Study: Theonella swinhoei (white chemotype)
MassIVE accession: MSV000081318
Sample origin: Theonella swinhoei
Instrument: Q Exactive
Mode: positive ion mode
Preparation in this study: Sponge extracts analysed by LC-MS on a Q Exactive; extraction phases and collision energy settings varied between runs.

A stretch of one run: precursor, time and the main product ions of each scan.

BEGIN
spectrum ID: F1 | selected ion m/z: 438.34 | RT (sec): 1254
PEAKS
• 105.0339 : 9
• 113.0601 : 27
• 117.0912 : 4
• 125.0002 : 3
• 133.0860 : 54
• 141.1638 : 3
• 149.0235 : 5
• 171.1379 : 4
• 173.0596 : 4
• 177.1122 : 10
• 185.1904 : 3
• 199.1693 : 10
• 227.2005 : 100
• 228.2039 : 16
• 275.1065 : 9
• 301.1211 : 3
• 316.2843 : 3
• 329.1896 : 8
• 357.1805 : 3
• 360.3105 : 4
• 385.1802 : 3
• 409.2737 : 3
END

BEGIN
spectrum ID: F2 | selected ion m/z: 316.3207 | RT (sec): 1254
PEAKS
• 57.0707 : 16
• 67.0550 : 4
• 69.0707 : 8
• 70.0659 : 5
• 71.0863 : 14
• 81.0705 : 9
• 83.0861 : 7
• 85.1018 : 10
• 88.0763 : 21
• 89.0603 : 4
• 95.0861 : 11
• 97.1017 : 7
• 105.0339 : 4
• 106.0867 : 48
• 109.1015 : 7
• 113.0601 : 4
• 121.1015 : 5
• 123.1171 : 4
• 173.0597 : 8
• 211.1479 : 4
• 298.3098 : 6
• 316.3207 : 100
END

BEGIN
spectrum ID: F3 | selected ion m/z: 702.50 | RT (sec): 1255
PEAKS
• 149.0235 : 5
• 149.0599 : 6
• 151.1119 : 6
• 153.0912 : 5
• 167.0708 : 12
• 169.1012 : 9
• 173.0600 : 32
• 175.0757 : 14
• 177.1123 : 9
• 179.1068 : 7
• 185.0963 : 6
• 195.0808 : 7
• 197.0964 : 6
• 197.1174 : 6
• 217.0859 : 5
• 227.2007 : 100
• 228.2040 : 35
• 239.1278 : 9
• 241.1420 : 6
• 243.1011 : 5
• 285.1117 : 7
• 702.5001 : 13
END

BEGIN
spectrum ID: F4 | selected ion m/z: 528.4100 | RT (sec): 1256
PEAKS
• 113.0601 : 27
• 114.0633 : 2
• 133.0860 : 21
• 167.0707 : 3
• 169.1009 : 2
• 171.1379 : 4
• 173.0596 : 7
• 175.0754 : 4
• 177.1123 : 5
• 227.2004 : 100
• 228.2038 : 23
• 229.2054 : 2
• 316.2844 : 3
• 360.3109 : 4
• 404.3369 : 3
• 430.3521 : 2
• 474.3783 : 3
END

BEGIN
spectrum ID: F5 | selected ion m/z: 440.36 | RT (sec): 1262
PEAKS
• 95.0860 : 3
• 105.0339 : 9
• 113.0600 : 18
• 117.0913 : 4
• 121.0650 : 3
• 133.0860 : 70
• 134.0892 : 5
• 141.1638 : 4
• 171.1379 : 6
• 173.0595 : 4
• 177.1121 : 15
• 185.1901 : 3
• 227.2004 : 100
• 228.2037 : 20
• 229.2171 : 3
• 275.1063 : 7
• 283.1743 : 3
• 316.2836 : 5
• 329.1895 : 4
• 360.3103 : 5
• 404.3362 : 4
• 430.3522 : 3
END

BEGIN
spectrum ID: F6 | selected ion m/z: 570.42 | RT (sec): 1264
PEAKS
• 133.0860 : 16
• 167.0706 : 4
• 169.1012 : 2
• 173.0597 : 7
• 175.0754 : 4
• 177.1123 : 4
• 199.1693 : 7
• 227.2005 : 100
• 228.2038 : 27
• 229.2062 : 3
END

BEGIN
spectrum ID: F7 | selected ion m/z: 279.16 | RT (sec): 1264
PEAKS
• 90.9482 : 4
• 105.0339 : 2
• 113.0600 : 2
• 116.9638 : 2
• 118.9428 : 16
• 130.9792 : 2
• 136.9532 : 17
• 148.9899 : 2
• 149.0233 : 67
• 150.0266 : 6
• 158.9738 : 6
• 158.9944 : 3
• 160.9895 : 52
• 161.9919 : 3
• 171.1380 : 4
• 176.9848 : 10
• 177.0048 : 5
• 179.0001 : 100
• 180.0025 : 6
• 197.0106 : 2
• 219.0481 : 2
• 230.8682 : 3
END

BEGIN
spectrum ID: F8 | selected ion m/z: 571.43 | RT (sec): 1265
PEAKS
• 133.0860 : 19
• 167.0705 : 4
• 169.1010 : 3
• 171.1381 : 3
• 173.0597 : 9
• 175.0755 : 5
• 177.1122 : 4
• 179.1065 : 2
• 197.1174 : 2
• 199.1693 : 5
• 227.2005 : 100
• 228.2038 : 20
• 229.2062 : 4
• 239.1279 : 3
• 285.1118 : 2
END

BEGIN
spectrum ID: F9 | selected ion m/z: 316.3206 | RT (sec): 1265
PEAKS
• 57.0707 : 16
• 67.0550 : 4
• 69.0707 : 7
• 70.0659 : 6
• 71.0863 : 13
• 81.0705 : 9
• 83.0862 : 7
• 85.1018 : 9
• 88.0763 : 22
• 89.0603 : 4
• 93.0704 : 4
• 95.0861 : 10
• 97.1017 : 6
• 106.0867 : 46
• 109.1016 : 7
• 121.0652 : 4
• 121.1015 : 4
• 123.1171 : 4
• 173.0600 : 5
• 211.1481 : 5
• 298.3099 : 5
• 316.3208 : 100
END

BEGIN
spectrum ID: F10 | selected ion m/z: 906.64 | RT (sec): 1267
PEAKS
• 219.1013 : 32
• 239.1272 : 24
• 241.1422 : 17
• 255.1380 : 35
• 301.1453 : 16
• 430.3526 : 22
• 474.3786 : 23
• 518.4053 : 18
• 536.4158 : 18
• 580.4422 : 34
• 624.4682 : 59
• 625.4717 : 22
• 668.4941 : 76
• 669.4975 : 34
• 712.5201 : 77
• 713.5234 : 33
• 756.5462 : 57
• 757.5492 : 26
• 800.5734 : 29
• 801.5753 : 16
• 888.6252 : 25
• 906.6357 : 100
END

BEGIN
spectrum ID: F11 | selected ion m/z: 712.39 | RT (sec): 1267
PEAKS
• 149.0598 : 17
• 151.1117 : 17
• 153.0909 : 15
• 167.0707 : 32
• 169.1011 : 31
• 173.0598 : 100
• 175.0755 : 45
• 177.1122 : 24
• 179.1066 : 21
• 185.0962 : 16
• 195.0806 : 21
• 197.0963 : 17
• 197.1172 : 22
• 211.1482 : 27
• 213.0911 : 17
• 217.0858 : 16
• 219.1011 : 15
• 239.1277 : 26
• 241.1435 : 21
• 255.1382 : 24
• 285.1113 : 20
• 696.5255 : 27
END

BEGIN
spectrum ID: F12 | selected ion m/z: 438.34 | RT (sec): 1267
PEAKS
• 98.9846 : 2
• 105.0338 : 5
• 113.0600 : 14
• 117.0913 : 3
• 124.9998 : 3
• 133.0859 : 45
• 141.1639 : 3
• 149.0234 : 5
• 171.1376 : 3
• 173.0595 : 3
• 177.1120 : 10
• 185.1905 : 2
• 199.1689 : 5
• 227.2003 : 100
• 228.2037 : 16
• 275.1059 : 5
• 283.1738 : 2
• 316.2841 : 5
• 329.1901 : 2
• 360.3109 : 4
• 404.3366 : 3
• 430.3505 : 2
END

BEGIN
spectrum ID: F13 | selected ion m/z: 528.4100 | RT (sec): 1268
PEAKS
• 113.0600 : 24
• 133.0860 : 24
• 167.0703 : 3
• 171.1378 : 4
• 173.0595 : 7
• 175.0754 : 3
• 177.1125 : 5
• 227.2004 : 100
• 228.2038 : 22
• 304.2481 : 3
• 316.2840 : 7
• 360.3106 : 10
• 361.3140 : 2
• 386.3257 : 4
• 404.3369 : 6
• 430.3518 : 4
• 448.3616 : 2
• 470.2947 : 3
• 474.3767 : 4
• 492.3893 : 4
• 514.3223 : 2
• 518.4025 : 3
END

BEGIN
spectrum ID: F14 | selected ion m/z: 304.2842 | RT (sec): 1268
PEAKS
• 56.0503 : 8
• 57.0707 : 23
• 58.0660 : 10
• 69.0342 : 5
• 69.0706 : 22
• 71.0863 : 24
• 74.0607 : 16
• 85.1018 : 9
• 96.0813 : 12
• 101.0602 : 11
• 111.0444 : 40
• 111.1172 : 37
• 113.0600 : 100
• 114.0633 : 7
• 118.0866 : 5
• 122.0814 : 29
• 129.0548 : 14
• 129.0911 : 14
• 157.0859 : 48
• 227.2004 : 6
• 256.2632 : 22
• 304.2840 : 29
END

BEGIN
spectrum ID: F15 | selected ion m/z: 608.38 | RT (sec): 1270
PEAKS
• 133.0860 : 100
• 151.1116 : 19
• 167.0704 : 23
• 169.0261 : 29
• 169.1011 : 25
• 173.0597 : 70
• 175.0755 : 41
• 177.1124 : 27
• 179.1066 : 23
• 195.0805 : 18
• 197.0963 : 25
• 197.1172 : 27
• 215.1069 : 16
• 239.1276 : 29
• 241.1434 : 24
• 243.1016 : 17
• 280.1307 : 17
• 285.0095 : 24
• 285.1120 : 22
• 287.1271 : 18
• 299.0614 : 16
• 355.0698 : 32
END

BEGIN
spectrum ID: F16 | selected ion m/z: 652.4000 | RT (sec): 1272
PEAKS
• 149.0598 : 20
• 151.0755 : 16
• 151.1118 : 17
• 167.0703 : 32
• 169.0262 : 40
• 169.1011 : 29
• 173.0598 : 100
• 175.0756 : 61
• 177.1123 : 29
• 179.1067 : 25
• 195.0806 : 21
• 197.0963 : 23
• 197.1172 : 26
• 213.0909 : 15
• 215.1069 : 21
• 217.0859 : 15
• 219.1013 : 18
• 239.1277 : 35
• 241.1435 : 27
• 243.1009 : 17
• 285.1119 : 27
• 287.1270 : 17
END

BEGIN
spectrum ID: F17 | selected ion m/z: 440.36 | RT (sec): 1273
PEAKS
• 105.0339 : 7
• 113.0601 : 15
• 117.0914 : 5
• 121.0650 : 4
• 133.0860 : 71
• 134.0893 : 5
• 141.1638 : 4
• 171.1379 : 11
• 173.0598 : 4
• 177.1121 : 15
• 185.1902 : 3
• 227.2004 : 100
• 228.2038 : 21
• 239.1479 : 3
• 272.2585 : 3
• 275.1061 : 4
• 283.1755 : 3
• 316.2845 : 7
• 360.3112 : 7
• 386.3262 : 3
• 404.3379 : 4
• 430.3530 : 3
END

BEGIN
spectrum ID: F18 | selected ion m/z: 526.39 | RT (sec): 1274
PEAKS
• 113.0600 : 15
• 133.0860 : 14
• 171.1379 : 2
• 173.0593 : 3
• 177.1122 : 3
• 199.1693 : 5
• 227.2004 : 100
• 228.2038 : 16
• 316.2845 : 2
• 360.3103 : 3
• 404.3371 : 2
END

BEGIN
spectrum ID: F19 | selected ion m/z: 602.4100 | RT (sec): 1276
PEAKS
• 133.0861 : 29
• 149.0598 : 4
• 151.1118 : 5
• 167.0703 : 9
• 169.1012 : 7
• 171.1380 : 100
• 172.1413 : 11
• 173.0596 : 23
• 175.0755 : 13
• 177.1123 : 7
• 179.1065 : 6
• 185.0962 : 4
• 195.0807 : 6
• 197.0965 : 5
• 197.1174 : 7
• 215.1069 : 4
• 217.0860 : 5
• 239.1281 : 6
• 241.1439 : 5
• 243.1013 : 5
• 280.1307 : 5
• 285.1115 : 5
END

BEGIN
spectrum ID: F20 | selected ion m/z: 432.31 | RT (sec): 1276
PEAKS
• 91.0546 : 3
• 98.9846 : 4
• 105.0703 : 12
• 107.0859 : 8
• 111.0445 : 3
• 113.0600 : 3
• 119.0858 : 100
• 120.0891 : 10
• 121.0650 : 4
• 129.0548 : 6
• 133.0650 : 3
• 133.0860 : 8
• 135.0805 : 41
• 136.0838 : 4
• 147.0651 : 4
• 171.1378 : 2
• 316.2845 : 3
• 360.3108 : 2
END

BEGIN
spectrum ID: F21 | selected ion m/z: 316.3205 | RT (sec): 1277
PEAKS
• 57.0707 : 16
• 69.0707 : 7
• 70.0659 : 6
• 71.0863 : 13
• 81.0705 : 7
• 83.0862 : 6
• 85.1018 : 8
• 88.0763 : 21
• 89.0603 : 4
• 95.0860 : 8
• 97.1017 : 5
• 105.0338 : 4
• 106.0867 : 48
• 109.1015 : 6
• 113.0599 : 3
• 121.0651 : 5
• 121.1015 : 3
• 123.1171 : 3
• 173.0597 : 4
• 211.1483 : 3
• 298.3101 : 5
• 316.3207 : 100
END

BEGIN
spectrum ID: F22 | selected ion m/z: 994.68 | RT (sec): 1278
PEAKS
• 227.2005 : 19
• 386.3259 : 18
• 430.3523 : 18
• 474.3782 : 21
• 518.4051 : 23
• 562.4315 : 20
• 580.4417 : 23
• 624.4680 : 41
• 646.4018 : 19
• 668.4941 : 52
• 669.4967 : 23
• 690.4260 : 23
• 712.5201 : 59
• 713.5233 : 22
• 756.5464 : 77
• 757.5499 : 34
• 800.5724 : 80
• 801.5761 : 42
• 844.5989 : 100
• 845.6018 : 52
• 888.6245 : 32
• 994.6884 : 91
END

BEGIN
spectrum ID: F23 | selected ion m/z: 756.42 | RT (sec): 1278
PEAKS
• 167.0704 : 25
• 169.1012 : 24
• 173.0599 : 100
• 175.0756 : 33
• 177.1123 : 18
• 179.1066 : 17
• 185.0963 : 12
• 195.0806 : 16
• 197.0963 : 14
• 197.1173 : 15
• 211.1483 : 29
• 213.0913 : 13
• 215.1068 : 13
• 217.0860 : 14
• 219.1012 : 13
• 239.1278 : 21
• 241.1436 : 17
• 255.1382 : 24
• 285.1116 : 15
• 301.1450 : 15
• 327.1592 : 18
• 740.5522 : 23
END

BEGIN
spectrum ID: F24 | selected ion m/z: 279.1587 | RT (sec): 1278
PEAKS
• 57.0707 : 15
• 72.9377 : 3
• 90.9482 : 8
• 105.0338 : 5
• 113.0600 : 3
• 118.9428 : 46
• 119.0493 : 3
• 130.9790 : 4
• 136.9532 : 42
• 148.9898 : 3
• 149.0232 : 82
• 150.0266 : 8
• 158.9738 : 9
• 160.9894 : 46
• 161.9918 : 3
• 171.1378 : 3
• 176.9847 : 12
• 177.0048 : 4
• 179.0000 : 100
• 180.0024 : 6
• 197.0106 : 3
• 230.8680 : 4
END

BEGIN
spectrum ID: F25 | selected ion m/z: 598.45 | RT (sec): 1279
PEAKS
• 133.0861 : 32
• 151.1118 : 6
• 167.0703 : 9
• 169.1011 : 8
• 173.0598 : 23
• 175.0756 : 12
• 177.1123 : 8
• 179.1067 : 8
• 197.1174 : 8
• 227.2006 : 100
• 228.2040 : 17
• 239.1279 : 8
• 243.1013 : 6
• 285.1116 : 6
• 316.2846 : 7
• 360.3108 : 10
• 404.3370 : 9
• 448.3630 : 9
• 492.3896 : 6
• 580.4421 : 26
• 581.4453 : 10
• 598.4526 : 34
END

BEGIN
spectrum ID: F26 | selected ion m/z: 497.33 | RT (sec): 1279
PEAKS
• 105.0339 : 23
• 113.0601 : 46
• 133.0859 : 36
• 171.1379 : 85
• 172.1413 : 10
• 173.0594 : 13
• 175.0757 : 9
• 199.1693 : 100
• 200.1730 : 12
• 254.2470 : 9
• 272.2582 : 8
• 298.2737 : 9
• 304.2481 : 8
• 316.2838 : 32
• 342.3003 : 13
• 360.3106 : 35
• 386.3263 : 17
• 404.3365 : 24
• 430.3528 : 20
• 448.3642 : 11
• 474.3788 : 17
• 492.3894 : 13
END

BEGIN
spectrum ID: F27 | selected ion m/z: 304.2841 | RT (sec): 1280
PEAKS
• 56.0503 : 12
• 57.0707 : 27
• 58.0660 : 13
• 69.0706 : 19
• 71.0863 : 29
• 74.0607 : 25
• 85.1018 : 13
• 88.0762 : 6
• 96.0813 : 12
• 101.0602 : 9
• 111.0444 : 36
• 111.1172 : 33
• 113.0600 : 100
• 114.0634 : 7
• 118.0865 : 7
• 122.0814 : 43
• 129.0548 : 12
• 129.0911 : 12
• 157.0859 : 42
• 256.2632 : 32
• 257.2664 : 6
• 304.2840 : 42
END

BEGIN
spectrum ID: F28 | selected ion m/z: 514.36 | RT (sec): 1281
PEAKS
• 113.0601 : 13
• 130.1592 : 5
• 133.0860 : 9
• 171.1380 : 100
• 172.1412 : 12
• 173.0593 : 4
• 409.1620 : 5
END

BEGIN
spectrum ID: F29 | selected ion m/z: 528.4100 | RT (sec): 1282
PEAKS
• 113.0600 : 21
• 133.0860 : 20
• 167.0700 : 2
• 171.1378 : 4
• 173.0595 : 5
• 175.0751 : 3
• 177.1123 : 4
• 227.2004 : 100
• 228.2038 : 21
• 229.2059 : 2
• 316.2834 : 3
• 332.2783 : 3
• 360.3097 : 3
• 404.3380 : 2
END

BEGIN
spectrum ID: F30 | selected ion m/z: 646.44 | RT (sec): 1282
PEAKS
• 149.0597 : 9
• 151.1117 : 8
• 153.0910 : 7
• 167.0703 : 14
• 169.1010 : 12
• 171.1379 : 100
• 172.1413 : 12
• 173.0597 : 40
• 175.0754 : 29
• 177.1123 : 11
• 179.1066 : 10
• 185.0961 : 8
• 195.0805 : 9
• 197.0961 : 7
• 197.1172 : 9
• 217.0854 : 7
• 219.1012 : 9
• 225.1846 : 14
• 227.2005 : 14
• 239.1274 : 12
• 241.1432 : 9
• 285.1114 : 8
END

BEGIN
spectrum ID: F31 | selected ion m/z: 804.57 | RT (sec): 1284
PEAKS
• 167.0708 : 10
• 169.1011 : 8
• 171.1170 : 4
• 173.0599 : 26
• 175.0757 : 14
• 177.1123 : 9
• 179.1068 : 6
• 185.0963 : 5
• 195.0807 : 6
• 197.0964 : 5
• 197.1173 : 6
• 213.0914 : 5
• 217.0857 : 5
• 219.1015 : 6
• 227.2006 : 100
• 228.2039 : 16
• 239.1278 : 8
• 241.1437 : 6
• 243.1009 : 4
• 285.1111 : 6
• 784.5778 : 4
• 802.5891 : 7
END

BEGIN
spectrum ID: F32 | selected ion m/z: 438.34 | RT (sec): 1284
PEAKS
• 105.0338 : 6
• 113.0600 : 16
• 117.0911 : 3
• 124.9998 : 3
• 133.0860 : 51
• 141.1639 : 3
• 149.0230 : 5
• 171.1379 : 4
• 173.0591 : 4
• 177.1122 : 11
• 185.1894 : 2
• 199.1693 : 8
• 227.2003 : 100
• 228.2037 : 17
• 275.1062 : 8
• 283.1750 : 2
• 316.2843 : 6
• 360.3112 : 5
• 404.3354 : 4
• 409.2748 : 3
• 410.2742 : 2
• 430.3527 : 3
END

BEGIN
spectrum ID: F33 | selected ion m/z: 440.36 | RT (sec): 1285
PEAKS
• 105.0339 : 8
• 113.0601 : 11
• 117.0914 : 5
• 133.0860 : 68
• 134.0894 : 5
• 141.1640 : 5
• 171.1380 : 6
• 173.0595 : 4
• 177.1121 : 15
• 185.1899 : 3
• 195.1221 : 3
• 227.2004 : 100
• 228.2039 : 19
• 239.1477 : 3
• 272.2574 : 4
• 275.1067 : 6
• 283.1752 : 3
• 304.2480 : 3
• 316.2836 : 8
• 360.3109 : 6
• 404.3365 : 4
• 430.3531 : 5
END

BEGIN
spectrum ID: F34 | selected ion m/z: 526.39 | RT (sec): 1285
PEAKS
• 113.0601 : 13
• 133.0860 : 14
• 171.1379 : 2
• 173.0592 : 3
• 177.1122 : 3
• 199.1692 : 5
• 227.2005 : 100
• 228.2039 : 17
END

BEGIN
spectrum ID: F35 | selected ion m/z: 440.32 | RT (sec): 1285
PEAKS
• 105.0339 : 7
• 113.0601 : 14
• 117.0912 : 5
• 121.0651 : 3
• 133.0860 : 82
• 134.0894 : 5
• 141.1638 : 5
• 171.1380 : 6
• 173.0598 : 4
• 177.1122 : 18
• 185.1902 : 4
• 195.1227 : 3
• 227.2005 : 100
• 228.2039 : 20
• 239.1486 : 3
• 272.2581 : 4
• 275.1067 : 5
• 283.1757 : 3
• 316.2840 : 8
• 360.3107 : 6
• 404.3365 : 5
• 430.3518 : 4
END

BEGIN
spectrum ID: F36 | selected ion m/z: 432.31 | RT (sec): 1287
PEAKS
• 91.0547 : 3
• 98.9847 : 3
• 105.0703 : 2
• 107.0859 : 7
• 111.0444 : 3
• 119.0858 : 100
• 120.0891 : 11
• 129.0547 : 5
• 133.0650 : 2
• 133.0860 : 9
• 135.0805 : 43
• 136.0838 : 5
• 147.0651 : 4
• 227.2003 : 2
• 316.2843 : 3
END

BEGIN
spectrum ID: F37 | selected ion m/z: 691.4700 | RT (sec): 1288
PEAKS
• 149.0598 : 3
• 151.0756 : 3
• 151.1118 : 3
• 153.0911 : 3
• 167.0704 : 6
• 169.1012 : 5
• 171.1380 : 100
• 172.1413 : 13
• 173.0597 : 17
• 175.0755 : 9
• 177.1124 : 5
• 179.1066 : 4
• 185.0963 : 3
• 195.0806 : 3
• 197.0964 : 3
• 197.1173 : 4
• 211.1482 : 3
• 217.0861 : 3
• 239.1277 : 6
• 241.1436 : 4
• 243.1010 : 2
• 285.1116 : 4
END

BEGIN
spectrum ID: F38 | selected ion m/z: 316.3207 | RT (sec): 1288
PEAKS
• 57.0707 : 15
• 67.0550 : 3
• 69.0706 : 6
• 70.0659 : 6
• 71.0863 : 14
• 81.0705 : 7
• 83.0862 : 5
• 85.1018 : 9
• 88.0763 : 20
• 89.0604 : 3
• 95.0861 : 8
• 97.1017 : 5
• 106.0867 : 47
• 109.1016 : 6
• 113.0599 : 3
• 121.0650 : 4
• 121.1014 : 3
• 123.1171 : 4
• 173.0595 : 4
• 211.1481 : 3
• 298.3097 : 5
• 316.3207 : 100
END

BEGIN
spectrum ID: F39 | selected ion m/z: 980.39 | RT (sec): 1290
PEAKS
• 221.1287 : 22
• 225.1023 : 26
• 270.1235 : 40
• 306.1448 : 38
• 321.1343 : 13
• 347.1134 : 16
• 385.1867 : 32
• 387.2023 : 16
• 402.2143 : 19
• 403.1972 : 57
• 460.2189 : 20
• 478.2082 : 21
• 541.2558 : 14
• 557.2502 : 37
• 575.2616 : 100
• 576.2664 : 35
• 603.2560 : 47
• 655.1877 : 25
• 657.1865 : 20
• 683.1840 : 16
• 685.1809 : 15
• 717.3353 : 19
END

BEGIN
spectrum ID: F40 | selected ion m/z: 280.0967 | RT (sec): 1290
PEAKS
• 57.0707 : 17
• 69.0706 : 5
• 72.9378 : 4
• 81.0705 : 3
• 83.0861 : 5
• 90.9482 : 8
• 95.0860 : 5
• 97.1016 : 4
• 118.9428 : 47
• 130.9790 : 3
• 136.9532 : 43
• 148.9897 : 4
• 149.0233 : 97
• 150.0266 : 9
• 158.9738 : 6
• 160.9894 : 46
• 176.9845 : 9
• 177.0047 : 4
• 179.0000 : 100
• 180.0025 : 7
• 226.8932 : 3
• 230.8681 : 3
END

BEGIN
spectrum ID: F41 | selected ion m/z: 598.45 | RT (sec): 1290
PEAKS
• 133.0861 : 44
• 167.0703 : 13
• 169.1011 : 10
• 173.0598 : 38
• 175.0755 : 19
• 177.1122 : 11
• 179.1066 : 9
• 195.0806 : 8
• 197.1173 : 10
• 227.2005 : 100
• 228.2040 : 17
• 239.1276 : 9
• 285.1118 : 9
• 316.2845 : 9
• 360.3106 : 15
• 404.3371 : 13
• 448.3630 : 14
• 492.3894 : 10
• 536.4161 : 10
• 580.4420 : 41
• 581.4454 : 15
• 598.4525 : 56
END

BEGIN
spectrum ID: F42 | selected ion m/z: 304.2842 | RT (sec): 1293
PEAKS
• 56.0504 : 15
• 57.0707 : 35
• 58.0660 : 18
• 69.0706 : 25
• 71.0863 : 36
• 74.0607 : 33
• 85.1018 : 15
• 95.0860 : 9
• 96.0813 : 15
• 101.0602 : 12
• 111.0444 : 43
• 111.1172 : 37
• 113.0600 : 100
• 118.0865 : 11
• 122.0814 : 51
• 129.0548 : 15
• 129.0911 : 16
• 157.0859 : 51
• 227.2005 : 8
• 256.2633 : 48
• 257.2668 : 10
• 304.2841 : 63
END

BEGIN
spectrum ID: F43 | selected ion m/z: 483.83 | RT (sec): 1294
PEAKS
• 105.0339 : 8
• 113.0600 : 22
• 117.0911 : 4
• 133.0860 : 46
• 134.0890 : 3
• 171.1379 : 6
• 173.0588 : 5
• 177.1121 : 9
• 184.0732 : 3
• 199.1686 : 6
• 227.2003 : 100
• 228.2039 : 19
• 272.2582 : 3
• 304.2482 : 3
• 316.2839 : 9
• 332.2795 : 8
• 342.2992 : 3
• 360.3099 : 11
• 386.3242 : 3
• 404.3372 : 8
• 430.3524 : 4
• 474.3777 : 3
END

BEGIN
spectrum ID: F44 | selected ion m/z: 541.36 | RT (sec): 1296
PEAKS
• 113.0600 : 53
• 114.0633 : 3
• 133.0860 : 26
• 149.0234 : 4
• 167.0702 : 5
• 169.1012 : 4
• 171.1379 : 87
• 172.1413 : 10
• 173.0595 : 17
• 175.0755 : 8
• 177.1124 : 6
• 179.1065 : 3
• 185.1536 : 9
• 197.1172 : 4
• 199.1692 : 100
• 200.1726 : 11
• 217.0858 : 3
• 227.2003 : 51
• 228.2038 : 9
• 239.1275 : 4
• 285.1118 : 4
• 316.2847 : 4
END

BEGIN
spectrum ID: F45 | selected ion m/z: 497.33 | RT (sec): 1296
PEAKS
• 105.0339 : 16
• 113.0600 : 27
• 115.0870 : 4
• 133.0860 : 20
• 171.1379 : 100
• 172.1413 : 12
• 173.0594 : 9
• 175.0753 : 4
• 185.1534 : 7
• 199.1692 : 83
• 200.1727 : 9
• 227.2004 : 6
• 254.2477 : 5
• 272.2578 : 6
• 304.2476 : 4
• 316.2841 : 11
• 360.3105 : 9
• 386.3261 : 4
• 404.3364 : 6
• 430.3521 : 4
• 474.3786 : 5
• 492.3895 : 6
END

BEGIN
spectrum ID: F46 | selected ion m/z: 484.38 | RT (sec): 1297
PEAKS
• 105.0339 : 10
• 113.0600 : 22
• 117.0911 : 4
• 133.0860 : 46
• 134.0893 : 3
• 171.1381 : 7
• 173.0592 : 5
• 175.0749 : 3
• 177.1123 : 9
• 184.0732 : 3
• 227.2003 : 100
• 228.2039 : 18
• 254.2472 : 3
• 272.2583 : 3
• 316.2831 : 8
• 332.2789 : 7
• 360.3104 : 8
• 386.3259 : 3
• 404.3370 : 6
• 430.3525 : 4
• 448.3614 : 3
• 474.3792 : 3
END

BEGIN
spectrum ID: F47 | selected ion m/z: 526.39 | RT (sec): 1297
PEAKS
• 113.0600 : 11
• 133.0860 : 12
• 171.1380 : 3
• 173.0592 : 3
• 177.1121 : 3
• 199.1692 : 4
• 227.2004 : 100
• 228.2037 : 17
• 316.2841 : 3
• 360.3100 : 2
END

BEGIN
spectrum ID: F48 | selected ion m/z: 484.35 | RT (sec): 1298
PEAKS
• 105.0339 : 7
• 113.0600 : 15
• 117.0914 : 4
• 133.0860 : 49
• 134.0893 : 3
• 141.1636 : 3
• 171.1379 : 8
• 173.0599 : 4
• 175.0755 : 3
• 177.1121 : 10
• 184.0733 : 3
• 227.2005 : 100
• 228.2039 : 20
• 254.2482 : 3
• 272.2584 : 3
• 304.2480 : 3
• 316.2838 : 8
• 332.2791 : 6
• 360.3109 : 10
• 404.3364 : 6
• 448.3646 : 4
• 474.3799 : 3
END

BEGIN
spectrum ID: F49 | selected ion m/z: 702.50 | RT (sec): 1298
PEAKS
• 149.0598 : 5
• 151.0755 : 4
• 151.1118 : 5
• 167.0703 : 10
• 169.1012 : 8
• 173.0598 : 30
• 175.0756 : 13
• 177.1123 : 7
• 179.1066 : 6
• 185.0962 : 5
• 195.0806 : 6
• 197.0963 : 5
• 197.1172 : 6
• 217.0860 : 5
• 219.1012 : 4
• 227.2006 : 100
• 228.2039 : 29
• 239.1276 : 8
• 241.1434 : 5
• 285.1113 : 6
• 288.2895 : 7
• 702.4998 : 18
END

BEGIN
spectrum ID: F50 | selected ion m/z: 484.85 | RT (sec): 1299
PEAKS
• 105.0338 : 13
• 113.0600 : 28
• 117.0911 : 5
• 133.0860 : 69
• 134.0892 : 5
• 171.1377 : 10
• 173.0593 : 6
• 175.0756 : 5
• 177.1121 : 13
• 227.2003 : 100
• 228.2037 : 31
• 254.2470 : 5
• 272.2581 : 4
• 304.2489 : 4
• 316.2838 : 13
• 332.2791 : 9
• 348.2743 : 4
• 360.3105 : 13
• 386.3241 : 5
• 404.3361 : 9
• 430.3518 : 4
• 448.3623 : 6
END

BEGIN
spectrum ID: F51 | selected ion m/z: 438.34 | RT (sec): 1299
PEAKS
• 105.0337 : 7
• 113.0600 : 9
• 124.9999 : 4
• 133.0859 : 47
• 177.1122 : 9
• 199.1692 : 5
• 227.2003 : 100
• 228.2038 : 16
• 254.2478 : 4
• 272.2582 : 5
• 275.1064 : 8
• 298.2737 : 4
• 304.2476 : 6
• 316.2842 : 15
• 318.2639 : 5
• 342.3002 : 6
• 348.2739 : 5
• 360.3106 : 18
• 386.3259 : 11
• 404.3371 : 13
• 426.2687 : 5
• 430.3517 : 11
END

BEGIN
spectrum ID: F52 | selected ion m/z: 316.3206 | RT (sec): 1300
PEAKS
• 57.0707 : 15
• 67.0550 : 2
• 69.0706 : 5
• 70.0658 : 5
• 71.0863 : 12
• 81.0705 : 5
• 83.0862 : 5
• 85.1017 : 8
• 88.0762 : 21
• 89.0602 : 4
• 91.0547 : 2
• 95.0860 : 7
• 97.1017 : 3
• 106.0866 : 46
• 109.1014 : 5
• 121.0652 : 2
• 121.1014 : 3
• 123.1171 : 3
• 211.1481 : 2
• 257.2468 : 2
• 298.3097 : 5
• 316.3205 : 100
END

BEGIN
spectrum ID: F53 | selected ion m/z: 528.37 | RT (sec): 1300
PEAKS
• 113.0600 : 25
• 133.0859 : 23
• 167.0701 : 2
• 169.1009 : 2
• 171.1379 : 8
• 173.0593 : 6
• 175.0753 : 5
• 177.1122 : 5
• 199.1690 : 2
• 227.2003 : 100
• 228.2037 : 20
• 229.2053 : 2
• 316.2845 : 3
• 360.3100 : 2
END

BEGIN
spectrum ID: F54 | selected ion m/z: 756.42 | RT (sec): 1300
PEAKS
• 105.0339 : 30
• 113.0600 : 100
• 114.0632 : 7
• 133.0860 : 22
• 149.0597 : 4
• 151.0754 : 3
• 151.1116 : 3
• 153.0908 : 3
• 167.0701 : 5
• 169.1009 : 5
• 173.0597 : 19
• 175.0754 : 8
• 177.1121 : 4
• 179.1065 : 4
• 195.0805 : 3
• 197.1171 : 3
• 211.1481 : 3
• 213.0910 : 3
• 239.1059 : 3
• 239.1280 : 4
• 255.1380 : 3
• 740.5505 : 3
END

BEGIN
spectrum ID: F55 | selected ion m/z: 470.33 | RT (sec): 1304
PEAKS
• 89.0603 : 16
• 105.0339 : 2
• 113.0600 : 5
• 133.0860 : 6
• 171.1379 : 100
• 172.1412 : 12
END

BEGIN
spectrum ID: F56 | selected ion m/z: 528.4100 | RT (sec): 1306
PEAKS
• 113.0601 : 16
• 133.0860 : 18
• 171.1380 : 6
• 173.0595 : 5
• 175.0755 : 3
• 177.1122 : 4
• 227.2004 : 100
• 228.2038 : 21
• 229.2057 : 2
END

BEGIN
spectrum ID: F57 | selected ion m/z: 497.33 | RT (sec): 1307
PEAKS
• 105.0339 : 5
• 113.0600 : 10
• 115.0869 : 2
• 133.0859 : 11
• 171.1378 : 100
• 172.1411 : 12
• 173.0581 : 3
• 185.1533 : 4
• 199.1691 : 38
• 200.1723 : 4
• 227.2000 : 3
• 254.2472 : 3
• 272.2575 : 3
• 316.2840 : 6
• 360.3103 : 4
• 404.3376 : 2
• 410.2724 : 2
• 474.3785 : 2
• 492.3893 : 4
END

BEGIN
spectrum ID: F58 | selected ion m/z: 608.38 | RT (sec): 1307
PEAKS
• 133.0859 : 100
• 149.0596 : 15
• 151.1116 : 15
• 167.0702 : 23
• 169.0259 : 54
• 169.1011 : 18
• 173.0596 : 80
• 175.0754 : 45
• 177.1123 : 26
• 179.1063 : 18
• 185.0957 : 13
• 195.0800 : 14
• 197.0959 : 15
• 197.1168 : 23
• 213.0524 : 17
• 239.0949 : 18
• 239.1272 : 20
• 241.1429 : 17
• 285.0094 : 27
• 285.1118 : 19
• 299.0611 : 23
• 355.0694 : 36
END

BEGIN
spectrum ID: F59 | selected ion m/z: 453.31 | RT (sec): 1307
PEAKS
• 105.0339 : 10
• 113.0601 : 11
• 133.0860 : 17
• 171.1378 : 100
• 172.1413 : 11
• 173.0595 : 7
• 185.1533 : 5
• 199.1691 : 67
• 200.1726 : 8
• 227.2003 : 11
• 254.2476 : 9
• 272.2581 : 10
• 298.2737 : 4
• 304.2481 : 8
• 316.2841 : 20
• 318.2627 : 5
• 342.3007 : 6
• 360.3102 : 17
• 386.3257 : 7
• 404.3367 : 13
• 430.3509 : 8
• 448.3621 : 11
END

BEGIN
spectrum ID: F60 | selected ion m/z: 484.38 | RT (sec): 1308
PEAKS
• 105.0338 : 6
• 113.0600 : 12
• 117.0911 : 4
• 133.0859 : 47
• 171.1379 : 9
• 177.1121 : 9
• 227.2003 : 100
• 228.2036 : 21
• 254.2469 : 6
• 272.2578 : 13
• 304.2477 : 6
• 316.2841 : 22
• 317.2874 : 5
• 318.2616 : 5
• 348.2749 : 7
• 360.3101 : 15
• 361.3136 : 4
• 362.2883 : 5
• 404.3369 : 10
• 430.3518 : 4
• 448.3633 : 7
• 474.3773 : 7
END

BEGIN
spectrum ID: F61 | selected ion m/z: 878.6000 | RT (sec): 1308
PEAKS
• 185.0961 : 6
• 195.0804 : 7
• 197.0961 : 6
• 197.1169 : 6
• 211.1480 : 4
• 213.0910 : 5
• 215.1067 : 4
• 217.0857 : 6
• 219.1011 : 7
• 225.1116 : 4
• 227.2004 : 4
• 239.1273 : 10
• 241.0862 : 4
• 241.1420 : 8
• 243.1006 : 4
• 285.1111 : 7
• 367.2123 : 4
• 426.2698 : 4
• 470.2957 : 9
• 514.3221 : 10
• 558.3492 : 6
• 878.6046 : 100
END

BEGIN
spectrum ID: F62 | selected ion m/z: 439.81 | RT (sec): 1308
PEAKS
• 105.0338 : 9
• 107.0858 : 5
• 113.0599 : 20
• 114.0914 : 6
• 133.0859 : 70
• 149.0230 : 6
• 167.0852 : 6
• 171.1379 : 9
• 177.1121 : 15
• 199.1695 : 8
• 227.2003 : 100
• 228.2039 : 17
• 254.2470 : 5
• 272.2569 : 7
• 288.2538 : 6
• 316.2840 : 15
• 332.2798 : 10
• 360.3098 : 14
• 386.3264 : 6
• 404.3378 : 11
• 426.2682 : 5
• 430.3525 : 7
END

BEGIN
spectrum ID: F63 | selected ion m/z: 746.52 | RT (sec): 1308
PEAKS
• 167.0704 : 26
• 169.1008 : 18
• 173.0597 : 79
• 175.0754 : 35
• 177.1123 : 24
• 179.1066 : 15
• 185.0962 : 12
• 195.0805 : 14
• 197.0963 : 13
• 197.1172 : 16
• 213.0911 : 10
• 215.1066 : 9
• 217.0857 : 13
• 219.1010 : 12
• 227.2004 : 100
• 228.2039 : 22
• 239.1274 : 19
• 241.1415 : 13
• 243.1013 : 10
• 285.1113 : 16
• 367.2130 : 9
• 746.5258 : 57
END
